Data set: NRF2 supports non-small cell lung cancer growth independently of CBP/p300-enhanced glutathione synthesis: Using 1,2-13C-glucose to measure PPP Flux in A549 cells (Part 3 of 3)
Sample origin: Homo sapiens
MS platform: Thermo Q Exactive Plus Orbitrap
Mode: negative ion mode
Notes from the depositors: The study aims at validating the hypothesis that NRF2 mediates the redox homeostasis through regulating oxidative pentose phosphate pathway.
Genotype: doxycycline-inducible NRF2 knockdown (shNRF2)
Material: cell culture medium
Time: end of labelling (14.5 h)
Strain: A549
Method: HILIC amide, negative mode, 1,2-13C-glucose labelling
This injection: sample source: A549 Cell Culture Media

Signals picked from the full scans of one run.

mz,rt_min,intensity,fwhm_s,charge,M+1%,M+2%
141.070,4.75,9.9e4,6,-,-,-
505.089,4.75,7.5e4,3,-,-,-
376.390,4.75,1.1e5,6,-,-,-
87.044,4.75,9.2e4,4,-,-,-
61.971,4.76,1.9e5,2,-,-,-
248.844,4.76,7.4e4,2,-,-,-
392.908,4.76,8.7e4,36,-,-,-
147.029,4.77,1.3e5,12,-,-,-
143.020,4.77,1.2e5,4,-,-,-
105.988,4.77,8.0e4,25,-,-,-
116.933,4.77,4.4e5,4,-,-,-
125.899,4.77,2.2e5,1,-,-,-
370.869,4.78,9.4e4,10,-,-,-
288.291,4.79,2.5e5,10,-,-,-
362.399,4.79,2.0e5,7,-,-,-
248.848,4.79,1.1e5,5,-,-,-
379.065,4.79,8.6e4,4,-,-,-
154.939,4.79,7.4e4,6,-,-,-
387.026,4.79,7.0e4,3,-,-,-
142.016,4.79,8.1e5,12,-,-,-
350.861,4.79,2.5e5,48,-,-,-
125.899,4.79,2.0e5,1,-,-,-
146.965,4.79,8.7e5,7,-,-,-
155.006,4.79,9.0e4,12,-,-,-
116.923,4.80,8.9e4,10,-,-,-
288.542,4.80,7.3e4,5,-,-,-
197.154,4.80,8.6e4,10,-,-,-
378.564,4.80,8.0e4,4,-,-,-
125.899,4.81,2.7e5,1,-,-,-
169.877,4.81,2.5e5,41,-,-,-
166.022,4.81,2.3e5,79,-,-,-
94.979,4.81,1.0e6,14,-,-,-
510.763,4.81,1.1e5,3,-,-,-
269.026,4.81,6.9e4,3,-,-,-
105.954,4.82,7.4e4,6,-,-,-
195.905,4.82,1.1e6,66,-,-,-
120.021,4.82,7.6e5,10,-,-,-
365.064,4.82,2.0e5,7,-,-,-
382.401,4.82,9.0e4,8,-,-,-
135.944,4.82,5.8e5,23,-,-,-
371.393,4.82,1.5e5,2,-,-,-
378.815,4.82,1.2e5,2,-,-,-
198.983,4.82,1.1e5,26,-,-,-
60.031,4.84,1.6e5,5,-,-,-
567.100,4.84,9.0e4,10,-,-,-
383.322,4.84,7.1e4,6,-,-,-
112.954,4.85,4.3e5,21,-,-,-
391.717,4.85,1.1e5,4,-,-,-
141.071,4.85,8.7e4,7,-,-,-
184.380,4.85,7.7e4,6,-,-,-
125.899,4.85,2.3e5,3,-,-,-
141.010,4.85,7.4e4,4,-,-,-
378.065,4.86,1.6e5,2,-,-,-
196.903,4.86,3.1e5,48,-,-,-
566.598,4.86,2.3e5,10,-,-,-
385.058,4.86,1.6e5,2,-,-,-
116.969,4.86,8.9e4,6,-,-,-
270.889,4.86,9.3e4,4,-,-,-
238.950,4.86,7.1e4,4,-,-,-
282.796,4.87,2.3e5,13,-,-,-
384.724,4.87,3.5e5,10,-,-,-
143.020,4.87,1.1e5,22,-,-,-
225.186,4.87,7.3e4,41,-,-,-
407.082,4.87,6.9e4,7,-,-,-
125.899,4.88,2.5e5,2,-,-,-
382.066,4.88,1.2e5,8,-,-,-
116.923,4.88,9.5e4,5,-,-,-
283.538,4.88,7.7e4,6,-,-,-
379.065,4.88,7.5e4,2,-,-,-
283.046,4.90,1.7e5,8,-,-,-
154.939,4.90,8.8e4,4,-,-,-
116.887,4.90,8.2e4,4,-,-,-
116.933,4.90,4.4e5,13,-,-,-
384.389,4.90,4.1e5,14,1,11,-
248.848,4.90,9.8e4,4,-,-,-
140.962,4.90,7.7e4,9,-,-,-
125.042,4.91,4.2e5,9,-,-,-
134.864,4.91,8.2e4,9,-,-,-
424.081,4.91,7.7e4,3,-,-,-
143.990,4.91,6.9e4,10,-,-,-
192.911,4.91,4.0e5,64,-,-,-
76.969,4.91,1.0e5,22,-,-,-
407.416,4.91,7.8e4,5,-,-,-
377.731,4.91,4.5e5,16,-,-,-
389.713,4.92,9.3e4,9,-,-,-
94.979,4.92,1.1e6,5,-,-,-
125.899,4.92,3.0e5,2,-,-,-
99.924,4.92,1.5e5,18,-,-,-
362.733,4.92,1.3e5,3,-,-,-
155.064,4.92,8.6e4,10,-,-,-
293.536,4.92,8.1e4,2,-,-,-
282.545,4.93,3.7e5,12,-,-,-
566.096,4.93,3.2e5,10,-,-,-
288.040,4.93,2.8e5,8,-,-,-
286.912,4.93,2.6e5,61,-,-,-
248.987,4.93,1.2e5,15,-,-,-
141.022,4.93,8.6e4,16,-,-,-
137.026,4.93,7.3e4,7,-,-,-
130.956,4.94,1.1e5,18,-,-,-
141.070,4.94,8.5e4,6,-,-,-
311.902,4.94,7.2e4,38,-,-,-
124.990,4.94,8.8e4,35,-,-,-
61.032,4.94,7.0e4,7,-,-,-
116.923,4.95,7.7e4,3,-,-,-
99.019,4.95,7.1e4,29,-,-,-
295.920,4.95,1.3e5,64,-,-,-
125.899,4.96,3.0e5,5,-,-,-
72.992,4.96,1.7e5,58,-,-,-
217.011,4.96,1.6e5,2,-,-,-
378.564,4.96,7.8e4,3,2,75,-
117.928,4.97,1.4e6,34,-,-,-
232.924,4.97,7.4e5,88,-,-,-
114.933,4.97,5.9e5,65,-,-,-
274.881,4.97,1.5e5,48,-,-,-
276.941,4.97,1.1e5,26,-,-,-
316.982,4.97,9.1e4,3,-,-,-
116.923,4.97,8.2e4,1,-,-,-
243.703,4.97,8.1e4,2,-,-,-
155.063,4.97,8.0e4,2,-,-,-
128.034,4.98,9.8e4,6,-,-,-
137.026,4.98,8.1e4,4,-,-,-
283.538,4.98,7.3e4,7,-,-,-
236.953,4.98,9.4e5,81,-,-,-
241.217,4.98,1.5e5,88,-,-,-
161.913,4.98,9.9e4,52,-,-,-
239.201,4.98,7.0e4,47,-,-,-
116.887,4.99,8.2e4,3,-,-,-
373.898,4.99,7.3e4,7,-,-,-
140.962,4.99,7.2e4,4,-,-,-
216.901,4.99,7.1e4,11,-,-,-
97.039,5.00,7.6e4,18,-,-,-
60.019,5.01,2.0e5,1,-,-,-
118.926,5.01,3.5e5,77,-,-,-
125.899,5.01,2.9e5,2,-,-,-
311.169,5.01,1.5e5,76,-,-,-
210.900,5.01,9.8e4,17,-,-,-
283.046,5.02,1.2e5,3,-,-,-
309.171,5.02,7.3e4,2,-,-,-
95.951,5.02,5.5e5,76,-,-,-
210.931,5.02,5.2e5,65,-,-,-
209.934,5.02,1.4e5,46,-,-,-
311.296,5.02,9.0e4,12,-,-,-
60.019,5.03,2.4e5,1,-,-,-
355.978,5.03,2.4e5,71,1,22,-
505.422,5.03,7.7e4,3,-,-,-
117.928,5.04,1.2e6,14,-,-,-
303.013,5.04,1.3e5,52,-,-,-
105.018,5.04,7.1e4,37,-,-,-
120.021,5.05,4.2e5,8,-,-,-
60.019,5.05,2.2e5,1,-,-,-
213.149,5.06,1.3e5,6,-,-,-
169.874,5.06,7.4e4,32,-,-,-
178.841,5.06,7.7e4,3,-,-,-
246.936,5.06,7.0e4,12,-,-,-
511.091,5.07,2.1e5,9,-,-,-
382.821,5.07,1.3e5,5,-,-,-
511.759,5.07,9.3e4,6,-,-,-
283.538,5.07,7.2e4,4,-,-,-
125.899,5.08,3.1e5,5,-,-,-
253.217,5.08,8.0e4,17,-,-,-
217.107,5.08,7.9e4,26,-,-,-
133.013,5.08,2.2e5,64,-,-,-
173.003,5.08,1.9e5,63,-,-,-
325.184,5.08,1.4e5,44,-,-,-
310.849,5.08,7.5e4,2,-,-,-
141.070,5.08,7.3e4,9,-,-,-
208.934,5.08,1.2e6,68,-,-,-
115.039,5.08,5.1e5,53,-,-,-
116.968,5.08,9.0e4,8,-,-,-
94.979,5.09,1.1e6,7,-,-,-
155.063,5.09,8.9e4,9,-,-,-
389.063,5.09,7.3e4,8,-,-,-
310.902,5.09,2.8e5,49,-,-,-
137.026,5.09,9.0e4,12,-,-,-
141.022,5.09,7.3e4,5,-,-,-
270.926,5.09,7.2e4,10,-,-,-
314.930,5.10,3.1e5,74,-,-,-
165.021,5.10,7.4e4,3,-,-,-
130.930,5.10,9.0e4,15,-,-,-
141.010,5.10,7.5e4,22,-,-,-
292.892,5.11,1.7e5,53,-,-,-
217.011,5.11,1.5e5,8,-,-,-
94.979,5.12,1.1e6,5,-,-,-
116.933,5.12,4.7e5,8,-,-,-
511.425,5.12,2.0e5,9,-,-,-
136.891,5.12,8.6e4,6,-,-,-
116.923,5.12,8.4e4,13,-,-,-
125.042,5.12,3.6e5,33,-,-,-
248.960,5.12,1.1e5,18,-,-,-
116.886,5.12,8.5e4,10,-,-,-
112.954,5.13,4.5e5,43,-,-,-
383.066,5.14,2.7e5,4,-,-,-
120.021,5.15,3.1e5,9,-,-,-
116.923,5.15,7.5e4,1,-,-,-
234.921,5.16,1.1e5,13,-,-,-
248.987,5.16,1.2e5,3,-,-,-
95.980,5.16,7.5e4,8,-,-,-
273.891,5.17,8.5e4,13,-,-,-
76.969,5.17,1.2e5,5,-,-,-
60.001,5.17,1.1e5,2,-,-,-
249.100,5.17,8.2e4,5,-,-,-
388.813,5.18,1.3e5,3,-,-,-
248.960,5.18,9.8e4,6,-,-,-
120.522,5.19,9.6e4,2,-,-,-
354.086,5.20,1.1e5,20,-,-,-
379.065,5.20,8.4e4,2,-,-,-
336.899,5.20,8.2e4,21,-,-,-
384.061,5.20,7.4e4,2,-,-,-
256.961,5.21,2.2e5,62,-,-,-
65.013,5.22,1.3e6,3,1,4,-
154.938,5.22,9.0e4,13,-,-,-
334.939,5.22,7.8e4,25,-,-,-
288.909,5.24,1.6e5,11,-,-,-
248.847,5.24,8.5e4,11,-,-,-
65.013,5.24,1.3e6,2,-,-,-
94.979,5.24,1.1e6,9,-,-,-
383.317,5.24,2.6e5,5,2,30,-
250.981,5.24,2.3e5,59,-,-,-
383.568,5.24,2.1e5,2,-,-,-
116.923,5.24,7.0e4,3,-,-,-
222.968,5.25,8.5e4,15,-,-,-
125.899,5.26,2.9e5,10,-,-,-
339.327,5.26,7.6e4,4,-,-,-
388.813,5.26,1.2e5,7,-,-,-
281.249,5.26,8.1e4,6,-,-,-
248.963,5.26,7.5e4,4,-,-,-
116.923,5.27,7.2e4,3,-,-,-
420.903,5.27,8.4e4,8,-,-,-
307.957,5.27,7.2e4,5,-,-,-
372.319,5.27,7.1e4,3,-,-,-
154.946,5.28,9.9e5,70,-,-,-
388.562,5.28,1.2e5,3,-,-,-
200.023,5.28,1.2e5,53,-,-,-
114.935,5.28,1.0e6,65,-,-,-
356.049,5.28,1.1e5,5,-,-,-
305.010,5.28,7.0e4,39,-,-,-
60.019,5.28,2.5e5,5,-,-,-
143.990,5.28,9.1e4,15,-,-,-
217.011,5.29,1.3e5,2,-,-,-
279.000,5.29,1.2e5,13,-,-,-
105.988,5.29,7.1e4,26,-,-,-
132.867,5.29,1.3e5,73,-,-,-
60.031,5.30,1.6e5,3,-,-,-
116.969,5.30,8.0e4,3,-,-,-
313.931,5.30,1.2e6,77,-,-,-
125.899,5.30,2.8e5,3,-,-,-
325.967,5.30,9.8e4,31,-,-,-
284.920,5.30,8.9e4,9,-,-,-
117.928,5.31,1.1e6,2,-,-,-
120.522,5.31,7.1e4,7,-,-,-
60.001,5.31,1.6e5,2,-,-,-
116.923,5.31,7.6e4,3,-,-,-
315.928,5.32,1.7e5,53,-,-,-
130.930,5.33,7.4e4,7,-,-,-
391.908,5.33,2.7e5,47,-,-,-
248.987,5.33,1.1e5,67,-,-,-
297.153,5.33,7.6e4,17,-,-,-
250.361,5.34,9.4e4,2,-,-,-
279.997,5.34,9.2e4,7,-,-,-
60.019,5.34,2.6e5,5,-,-,-
237.951,5.35,2.1e5,57,-,-,-
154.993,5.35,1.3e5,39,-,-,-
511.759,5.35,9.6e4,5,-,-,-
125.899,5.36,2.9e5,2,-,-,-
60.031,5.36,1.6e5,8,-,-,-
155.063,5.36,8.7e4,8,-,-,-
249.100,5.36,8.2e4,5,-,-,-
116.968,5.36,7.9e4,8,-,-,-
154.994,5.39,1.3e5,23,-,-,-
116.923,5.39,8.1e4,7,-,-,-
362.399,5.39,7.3e4,6,-,-,-
137.939,5.40,2.6e5,62,-,-,-
248.846,5.40,8.1e4,7,-,-,-
125.899,5.40,3.4e5,8,-,-,-
233.924,5.40,1.3e5,51,-,-,-
288.291,5.41,1.2e5,5,-,-,-
248.960,5.41,1.0e5,6,-,-,-
141.070,5.41,7.1e4,8,-,-,-
278.001,5.42,9.6e5,81,-,-,-
60.014,5.42,1.2e5,5,-,-,-
141.010,5.42,7.1e4,5,-,-,-
136.990,5.42,4.5e5,65,-,-,-
116.933,5.44,5.3e5,18,-,-,-
62.984,5.44,1.2e5,69,-,-,-
60.019,5.44,2.3e5,3,-,-,-
116.923,5.45,6.9e4,3,-,-,-
61.019,5.45,1.5e5,1,-,-,-
120.021,5.45,1.2e5,2,-,-,-
117.928,5.47,9.8e5,2,-,-,-
217.011,5.47,1.5e5,8,-,-,-
137.026,5.47,8.9e4,8,-,-,-
135.944,5.47,7.2e5,55,-,-,-
282.545,5.48,1.6e5,2,-,-,-
237.957,5.48,7.1e4,18,-,-,-
156.990,5.49,7.1e5,42,-,-,-
116.933,5.49,4.8e5,5,-,-,-
65.013,5.49,1.2e6,1,-,-,-
155.063,5.49,9.4e4,8,-,-,-
116.968,5.49,8.2e4,7,-,-,-
94.979,5.51,1.2e6,21,-,-,-
65.013,5.51,1.2e6,7,-,-,-
248.960,5.52,8.6e4,2,-,-,-
114.935,5.52,9.8e5,9,-,-,-
337.906,5.52,3.6e5,90,-,-,-
298.060,5.52,7.3e4,7,-,-,-
125.899,5.52,2.5e5,2,-,-,-
220.971,5.52,1.6e5,38,-,-,-
252.978,5.52,1.2e5,3,-,-,-
60.001,5.53,1.6e5,7,-,-,-
355.082,5.53,8.4e4,34,-,-,-
95.980,5.53,7.1e4,9,-,-,-
300.010,5.53,6.9e4,5,-,-,-
120.021,5.54,1.3e5,2,-,-,-
116.933,5.54,4.4e5,4,-,-,-
248.960,5.54,7.9e4,2,-,-,-
125.899,5.55,2.7e5,2,-,-,-
60.019,5.56,2.1e5,1,-,-,-
288.291,5.56,7.1e4,3,-,-,-
125.899,5.57,2.7e5,3,-,-,-
154.938,5.57,9.0e4,7,-,-,-
66.017,5.57,7.2e4,4,-,-,-
116.923,5.60,6.9e4,5,-,-,-
169.877,5.61,1.7e5,32,-,-,-
327.087,5.61,1.6e5,28,-,-,-
300.009,5.61,7.3e4,11,-,-,-
116.933,5.62,4.8e5,2,-,-,-
125.899,5.62,2.9e5,5,-,-,-
249.099,5.62,7.2e4,7,-,-,-
217.106,5.62,7.1e4,8,-,-,-
120.020,5.63,1.1e5,2,-,-,-
376.734,5.63,7.1e4,7,-,-,-
116.968,5.64,7.0e4,8,-,-,-
65.013,5.64,1.0e6,9,-,-,-
120.021,5.66,1.3e5,2,-,-,-
224.877,5.68,1.3e5,63,-,-,-
76.969,5.68,1.0e5,25,-,-,-
155.063,5.68,9.6e4,8,-,-,-
307.957,5.68,7.3e4,25,-,-,-
217.011,5.69,1.6e5,3,-,-,-
199.097,5.69,7.0e4,15,-,-,-
114.935,5.70,1.1e6,96,-,-,-
116.933,5.70,4.8e5,6,-,-,-
141.010,5.71,7.0e4,17,-,-,-
125.899,5.72,2.9e5,3,-,-,-
60.014,5.72,9.6e4,8,-,-,-
216.991,5.72,7.3e4,5,-,-,-
94.979,5.72,1.1e6,2,1,3,-
134.894,5.72,1.5e5,15,-,-,-
154.938,5.72,9.0e4,9,-,-,-
137.026,5.72,8.7e4,13,-,-,-
116.933,5.74,4.1e5,2,-,-,-
383.568,5.74,9.5e4,2,-,-,-
94.979,5.75,1.1e6,3,-,-,-
217.011,5.75,1.3e5,3,-,-,-
125.899,5.78,2.8e5,3,-,-,-
135.944,5.79,4.6e5,13,-,-,-
116.933,5.80,4.4e5,3,-,-,-
216.992,5.80,7.2e4,3,-,-,-
125.899,5.81,2.8e5,1,-,-,-
123.901,5.81,7.8e5,2,-,-,-
65.013,5.82,9.8e5,5,-,-,-
399.126,5.84,7.0e4,14,-,-,-
116.933,5.84,4.5e5,5,-,-,-
309.101,5.84,8.6e4,14,-,-,-
154.996,5.84,8.4e4,52,-,-,-
426.126,5.84,7.3e4,2,-,-,-
217.105,5.85,6.9e4,5,-,-,-
155.063,5.86,9.3e4,11,-,-,-
398.124,5.88,3.9e5,59,-,-,-
369.097,5.88,1.3e5,43,1,21,-
125.899,5.88,3.3e5,12,-,-,-
123.901,5.89,9.2e5,10,-,-,-
127.896,5.90,1.6e5,49,-,-,-
154.938,5.90,9.3e4,6,-,-,-
496.161,5.91,9.5e4,13,-,-,-
188.092,5.91,7.1e4,9,-,-,-
425.124,5.92,2.7e5,55,-,-,-
327.003,5.92,9.0e4,13,-,-,-
115.039,5.92,4.8e5,69,-,-,-
469.161,5.92,1.2e5,20,-,-,-
226.985,5.92,7.6e4,8,-,-,-
157.050,5.92,1.5e5,128,-,-,-
155.064,5.92,7.8e4,3,-,-,-
61.019,5.93,1.9e5,9,-,-,-
186.076,5.93,1.4e5,18,-,-,-
224.989,5.95,3.7e5,12,-,-,-
65.013,5.95,1.1e6,6,-,-,-
154.940,5.97,7.4e4,3,-,-,-
173.104,5.98,2.0e5,17,-,-,-
94.979,5.98,1.1e6,13,-,-,-
155.063,6.00,9.4e4,8,-,-,-
78.958,6.01,2.8e5,65,-,-,-
137.026,6.01,7.1e4,2,-,-,-
216.992,6.02,7.3e4,9,-,-,-
123.901,6.03,7.8e5,3,-,-,-
116.933,6.03,4.1e5,2,-,-,-
125.899,6.03,2.7e5,5,-,-,-
65.013,6.04,9.8e5,4,-,-,-
144.066,6.04,7.1e4,19,-,-,-
137.026,6.05,7.6e4,3,-,-,-
